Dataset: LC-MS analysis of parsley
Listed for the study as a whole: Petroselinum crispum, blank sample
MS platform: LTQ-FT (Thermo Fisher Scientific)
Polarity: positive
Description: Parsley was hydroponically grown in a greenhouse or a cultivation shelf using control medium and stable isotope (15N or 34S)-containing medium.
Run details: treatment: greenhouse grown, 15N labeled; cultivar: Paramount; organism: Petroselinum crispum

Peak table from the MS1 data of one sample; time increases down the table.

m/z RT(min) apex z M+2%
413.108 41.23 2.7e5 1 -
430.134 41.23 2.6e5 1 -
443.245 41.31 2.7e6 1 2
520.333 41.31 9.2e5 1 2
503.306 41.31 1.5e5 1 -
442.249 41.31 1.4e5 1 16
517.228 41.39 1.4e5 1 -
358.243 41.43 1.5e6 1 1
341.217 41.43 3.3e5 1 -
434.202 41.46 4.7e5 1 2
480.244 41.59 9.8e5 1 1
432.226 41.59 7.7e5 1 2
476.306 41.68 3.5e5 1 3
458.223 41.71 1.1e5 1 -
696.401 41.75 4.1e5 1 6
681.167 41.87 1.9e5 1 7
462.272 41.96 3.4e6 1 2
409.225 41.96 2.9e5 1 4
490.304 41.96 2.1e5 1 3
483.203 41.96 1.2e5 1 -
611.161 41.99 5.3e5 1 5
534.312 41.99 4.3e5 1 2
482.260 42.12 3.8e5 1 -
441.230 42.12 1.7e5 1 -
564.359 42.21 5.6e5 1 3
372.223 42.28 9.0e5 1 1
478.228 42.34 1.6e5 1 -
599.197 42.37 1.5e6 1 4
436.218 42.44 3.5e5 1 -
502.286 42.44 1.8e5 1 -
608.219 42.44 1.3e5 1 -
401.181 42.44 1.2e5 1 -
344.134 42.47 1.5e6 1 1
670.235 42.47 1.2e5 1 -
740.428 42.50 1.2e5 1 7
473.202 42.55 1.5e5 1 -
345.113 42.55 1.2e5 1 -
476.252 42.58 2.2e6 1 2
441.215 42.58 1.7e5 1 5
504.284 42.58 1.4e5 1 -
609.145 42.61 3.6e5 1 5
441.230 42.61 2.4e5 1 -
520.333 42.66 2.5e5 1 4
402.269 42.72 2.1e6 1 1
385.243 42.72 3.3e5 1 -
522.291 42.74 1.4e5 1 -
506.298 42.84 3.0e6 1 2
453.252 42.84 2.9e5 1 5
534.331 42.84 1.2e5 1 -
430.134 42.87 4.2e5 1 -
578.339 42.87 2.8e5 1 5
691.237 42.97 4.7e5 1 6
484.275 42.97 2.3e5 1 -
608.385 43.00 3.4e5 1 4
549.254 43.03 1.3e6 1 2
727.208 43.03 1.5e5 1 8
480.244 43.07 1.8e5 1 -
691.236 43.20 4.8e5 1 7
611.161 43.24 1.4e5 1 6
608.219 43.31 4.9e5 1 -
522.291 43.31 1.4e5 1 -
610.235 43.31 1.1e5 1 -
503.191 43.34 1.8e6 1 2
538.228 43.34 3.8e5 1 3
735.227 43.40 1.2e5 1 8
344.210 43.46 1.1e5 1 -
520.278 43.49 1.7e6 1 2
485.242 43.49 1.8e5 1 -
416.249 43.54 2.2e6 1 1
564.359 43.54 2.9e5 1 3
307.102 43.54 1.1e5 - -
488.176 43.57 5.6e5 1 2
471.150 43.57 3.6e5 1 3
399.223 43.57 2.7e5 1 -
467.285 43.57 1.1e5 1 -
550.325 43.63 2.8e6 1 3
497.278 43.63 2.9e5 1 3
622.365 43.66 1.2e5 1 7
652.412 43.72 1.2e5 1 -
446.295 43.78 3.2e6 1 1
697.198 43.78 3.2e5 1 8
429.269 43.81 4.6e5 1 1
503.248 44.02 7.9e5 1 2
371.206 44.02 3.9e5 1 1
434.202 44.05 1.4e5 1 -
499.181 44.08 2.3e5 1 -
516.208 44.08 1.9e5 1 -
503.191 44.11 1.3e5 1 -
374.145 44.15 1.9e5 1 -
467.285 44.24 3.3e5 1 -
564.304 44.27 1.2e6 1 2
349.071 44.27 1.3e5 1 -
581.151 44.30 1.5e5 1 8
594.351 44.33 2.7e6 1 2
608.386 44.33 2.9e5 1 4
541.304 44.33 1.9e5 1 5
404.192 44.40 2.2e5 1 -
388.236 44.55 7.4e5 1 3
460.275 44.61 1.9e6 1 1
443.249 44.64 2.1e5 1 -
694.220 44.67 4.0e5 1 7
436.218 44.67 2.1e5 1 -
490.321 44.74 3.8e6 1 1
473.296 44.74 4.7e5 1 1
817.220 44.74 1.5e5 1 10
787.209 44.78 4.5e5 1 8
681.162 44.78 1.7e5 1 8
505.264 44.90 3.0e6 1 2
373.222 44.90 8.0e5 1 2
638.377 44.99 1.4e6 1 4
608.331 44.99 9.1e5 1 4
652.412 45.02 1.6e5 1 6
434.202 45.02 1.2e5 1 -
433.113 45.13 4.7e5 1 2
847.230 45.13 1.3e5 1 12
817.219 45.16 3.4e5 - -
783.243 45.16 1.5e5 1 8
414.233 45.16 1.3e5 - -
567.171 45.19 1.4e5 1 -
695.145 45.26 6.8e5 1 6
813.209 45.29 2.8e5 1 8
818.222 45.29 1.3e5 - -
450.197 45.39 3.9e5 1 -
433.170 45.42 5.9e5 1 1
430.134 45.45 1.2e6 1 2
681.224 45.45 1.8e5 1 8
845.272 45.47 2.3e5 1 12
497.114 45.47 2.1e5 1 -
842.237 45.47 2.0e5 1 11
697.162 45.50 6.5e5 1 6
825.210 45.50 2.6e5 1 11
635.255 45.50 2.4e5 1 9
432.262 45.52 2.1e6 1 2
413.108 45.52 4.1e5 1 -
651.157 45.52 1.2e5 1 -
667.151 45.55 4.0e5 1 7
900.279 45.55 3.2e5 1 15
555.156 45.55 2.7e5 1 -
397.225 45.55 2.5e5 1 -
488.176 45.58 2.8e6 1 2
471.149 45.58 2.1e6 1 1
534.348 45.58 2.1e6 1 2
307.102 45.58 1.5e6 1 1
504.302 45.58 5.9e5 1 -
777.246 45.58 3.2e5 1 10
958.320 45.58 2.9e5 1 15
517.322 45.58 2.9e5 1 -
719.204 45.58 2.7e5 1 7
883.252 45.58 2.4e5 1 11
348.129 45.58 2.2e5 1 -
325.113 45.58 1.8e5 1 -
289.092 45.58 1.3e5 1 -
613.198 45.61 3.6e5 1 6
682.405 45.61 3.2e5 1 8
941.295 45.61 2.5e5 1 13
669.271 45.64 1.4e5 1 6
652.358 45.67 7.3e5 1 4
1035.301 45.70 3.6e5 1 15
977.259 45.70 1.9e5 1 15
589.193 45.70 1.3e5 - -
565.142 45.78 5.7e5 1 6
565.154 45.84 2.3e7 1 4
433.171 45.90 3.1e5 1 -
450.198 45.93 1.2e5 1 -
1129.303 46.00 2.3e6 1 16
726.432 46.16 1.8e5 1 7
696.384 46.25 6.7e5 1 5
429.139 46.30 4.9e5 1 1
446.166 46.30 4.3e5 1 3
578.374 46.32 1.8e6 1 3
561.349 46.35 1.8e5 1 -
441.252 46.38 4.6e5 1 3
476.288 46.41 5.3e6 1 2
1159.317 46.41 2.2e5 1 24
548.329 46.41 2.0e5 1 4
595.151 46.45 1.5e5 1 -
595.165 46.48 5.2e6 1 3
1189.329 46.48 4.5e5 1 19
449.108 46.48 1.7e5 1 -
488.177 46.62 1.6e5 1 -
667.150 46.71 9.3e5 1 5
697.162 46.76 2.3e5 1 8
740.410 46.80 3.5e5 1 7
595.165 46.90 9.2e6 1 4
1189.326 46.93 1.2e6 1 20
595.151 46.93 2.2e5 1 5
622.401 47.02 1.3e6 1 3
605.375 47.02 1.2e5 1 5
520.303 47.11 1.3e5 1 4
520.314 47.14 5.7e6 1 2
485.278 47.14 6.2e5 1 3
373.222 47.14 2.1e5 1 -
541.245 47.14 1.2e5 1 -
438.234 47.17 3.1e5 1 -
592.355 47.17 1.2e5 1 -
784.437 47.33 1.5e5 1 9
651.154 47.36 6.9e6 1 5
1301.309 47.36 1.8e5 1 31
666.427 47.62 4.9e5 1 5
433.113 47.76 1.3e6 1 1
434.202 47.79 2.3e5 1 -
585.271 47.79 1.4e5 1 6
564.340 47.83 6.1e6 1 2
529.304 47.83 5.8e5 1 3
683.287 47.83 2.5e5 1 6
654.175 47.96 1.5e5 1 -
1301.310 48.03 1.5e6 1 30
651.136 48.19 1.5e6 1 11
710.457 48.19 1.9e5 1 -
651.154 48.22 7.6e7 1 6
651.168 48.25 5.0e5 - -
646.238 48.25 1.6e5 1 -
656.145 48.25 1.5e5 - -
130.234 48.25 1.2e5 - -
656.128 48.28 1.7e5 - -
490.193 48.37 1.7e5 1 -
608.368 48.46 4.1e6 1 4
573.332 48.46 3.5e5 1 4
599.227 48.51 2.4e5 1 8
1331.320 48.73 4.8e5 1 24
434.203 48.83 3.4e5 1 -
399.166 48.83 1.2e5 1 -
417.176 48.85 1.7e5 1 -
457.208 48.95 1.5e5 1 -
652.393 48.98 2.9e6 1 4
617.358 48.98 3.1e5 1 5
1361.330 49.09 1.1e6 1 28
681.123 49.12 2.1e5 1 18
681.165 49.15 2.4e7 1 7
551.141 49.24 1.4e5 1 8
683.285 49.30 2.9e6 1 6
446.166 49.30 7.2e5 1 2
682.290 49.30 3.2e5 - -
411.129 49.30 1.3e5 1 -
429.140 49.33 2.8e5 1 -
683.266 49.33 1.5e5 1 7
1109.303 49.36 1.4e5 1 16
696.419 49.50 2.2e6 1 5
651.155 49.53 2.0e6 1 5
737.132 49.71 2.1e5 1 10
1473.312 49.71 1.4e5 1 35
737.155 49.75 8.6e6 1 7
459.223 49.84 3.5e5 1 -
665.208 49.87 4.7e5 1 6
740.446 49.94 9.1e5 1 5
823.231 49.97 1.3e5 1 11
466.265 50.09 3.1e5 1 2
713.324 50.13 1.7e5 1 7
609.182 50.22 1.2e5 1 -
784.473 50.38 3.5e5 1 9
519.112 50.45 1.3e7 1 3
1037.221 50.45 5.2e5 1 18
1255.265 50.45 1.3e5 1 25
767.167 50.59 2.0e5 1 8
466.265 50.71 1.4e5 1 -
737.193 51.00 3.5e5 1 8
1067.232 51.03 1.3e5 1 16
549.123 51.06 5.2e6 1 3
679.188 51.06 1.2e5 1 7
681.270 51.13 2.6e5 1 7
1097.244 51.35 1.5e5 1 18
549.160 51.42 1.3e5 1 -
610.234 51.48 2.0e5 1 4
460.181 51.66 2.3e5 1 -
607.165 52.06 1.2e6 1 4
466.264 52.06 5.6e5 1 2
751.207 52.12 1.7e6 1 6
693.166 52.12 6.4e5 1 6
442.265 52.22 1.4e5 1 -
721.234 52.35 5.0e5 1 7
695.181 52.42 1.4e6 1 5
416.191 52.49 1.4e5 1 -
827.203 52.70 1.4e5 1 10
535.189 52.90 1.2e5 1 4
797.192 52.93 3.9e5 1 10
466.265 53.27 2.0e5 1 2
635.159 53.63 1.5e6 1 5
655.165 54.14 5.7e5 1 5
807.232 54.28 1.4e6 1 8
625.154 54.78 1.6e6 1 5
642.182 54.78 1.7e5 1 6
309.097 54.93 1.2e5 1 -
490.171 54.96 1.9e5 1 2
655.166 55.47 1.2e5 1 7
634.213 55.57 6.8e5 1 4
617.186 55.60 7.6e5 1 5
453.139 55.60 4.2e5 1 2
1117.286 55.71 2.5e5 1 19
1134.311 55.71 2.2e5 1 24
395.097 55.75 1.1e6 1 1
559.144 55.78 2.5e6 1 3
576.171 55.78 1.7e6 1 3
490.171 56.02 1.6e5 1 2
634.212 56.41 3.5e6 1 4
905.273 56.48 8.4e5 1 12
1069.321 56.48 7.9e5 1 17
1250.397 56.48 7.2e5 1 25
1233.371 56.48 6.6e5 1 26
681.298 56.48 1.4e5 1 -
634.195 56.48 1.3e5 1 9
453.139 56.52 5.2e6 1 1
617.186 56.52 3.3e6 1 4
471.149 56.52 1.8e6 1 2
721.199 56.52 3.4e5 1 7
435.129 56.55 1.3e5 1 -
1192.356 56.61 4.7e5 1 24
847.231 56.64 6.1e5 1 10
1175.328 56.64 5.3e5 1 26
1011.279 56.64 3.9e5 1 15
436.124 56.80 2.9e5 1 -
576.157 56.83 1.2e5 1 -
377.087 56.83 1.2e5 - -
789.187 56.86 2.5e6 1 9
413.108 56.86 1.7e6 - -
807.200 56.86 3.8e5 1 11
1183.282 56.86 2.0e5 1 24
541.135 56.86 1.7e5 1 -
395.097 56.90 7.8e6 1 1
576.171 56.90 3.0e6 1 4
559.144 56.93 4.1e6 1 3
1117.283 56.93 2.0e6 1 19
953.237 56.93 7.4e5 1 -
789.158 56.93 1.2e5 1 9
414.112 56.97 2.4e5 - -
1134.311 57.09 1.1e6 1 19
833.250 57.37 2.6e5 1 10
473.144 57.43 1.6e5 1 -
305.102 58.37 2.9e5 1 1
490.171 58.41 1.6e5 1 3
735.211 58.55 8.9e5 1 7
559.144 58.76 1.7e5 1 4
634.213 59.09 1.2e5 1 7
735.213 59.31 1.1e5 1 8
559.144 59.75 2.9e5 1 4
576.171 59.75 2.5e5 1 5
929.457 64.12 2.3e5 1 12
317.281 64.23 1.6e5 1 1
553.249 70.25 1.3e5 1 4
247.060 71.63 1.3e5 1 -
217.049 71.70 3.8e5 1 -
217.049 71.90 6.5e5 - -
694.400 71.96 3.7e5 1 6
677.374 72.00 1.6e5 1 8
599.409 72.45 1.9e5 1 9
404.206 72.81 7.6e5 1 2
387.180 72.81 7.3e5 1 2
790.379 72.81 4.4e5 1 11
811.309 72.84 1.8e5 1 10
504.316 73.18 4.1e5 1 3
469.279 73.18 1.6e5 1 2
253.085 73.31 3.2e6 - -
253.086 73.50 7.2e6 1 1
505.164 73.50 1.1e6 1 5
254.089 73.50 8.5e5 1 1
253.086 73.76 2.0e6 - -
724.432 74.04 1.2e5 1 6
261.174 74.29 1.9e5 1 1
680.406 74.33 1.9e5 1 6
636.380 74.64 3.0e5 1 5
592.353 74.95 3.8e5 1 5
548.328 75.33 3.6e5 1 7
317.102 75.47 2.5e5 1 -
287.091 75.70 1.2e7 1 1
573.175 75.70 2.8e5 1 8
504.302 75.73 3.2e5 1 7
746.281 75.76 2.1e5 1 -
535.196 75.79 1.3e5 1 -
460.275 76.17 3.5e5 1 5
221.166 76.30 4.9e5 1 -
221.166 76.50 9.3e5 1 1
441.325 76.50 3.6e5 1 4
519.321 76.53 1.9e5 1 4
222.170 76.63 1.2e5 1 -
416.249 76.66 1.4e5 1 6
209.117 78.02 6.3e5 1 1
250.144 78.18 3.7e5 1 -
194.094 78.21 1.6e5 1 -
479.289 78.24 6.5e5 1 2
209.117 78.27 6.3e5 - -
359.221 78.71 6.0e5 1 2
341.211 78.71 3.2e5 1 3
376.248 78.71 1.3e5 1 2
672.416 79.34 3.0e5 1 6
655.390 79.34 1.7e5 1 6
479.289 79.52 6.5e5 1 2
521.336 80.38 5.7e5 1 3
235.182 80.42 3.7e5 1 1
583.414 80.79 1.7e5 1 9
532.348 80.98 2.7e5 1 3
521.336 81.88 1.6e6 1 2
433.258 82.97 9.1e5 1 2
450.285 82.97 4.4e5 1 2
373.237 83.20 2.1e6 1 2
355.226 83.20 1.2e6 1 2
390.264 83.20 4.2e5 1 2
371.222 83.20 2.8e5 1 11
395.219 83.20 1.6e5 1 3
455.289 83.43 1.1e6 1 1
450.285 83.85 1.3e5 1 4
343.226 84.61 6.0e5 1 2
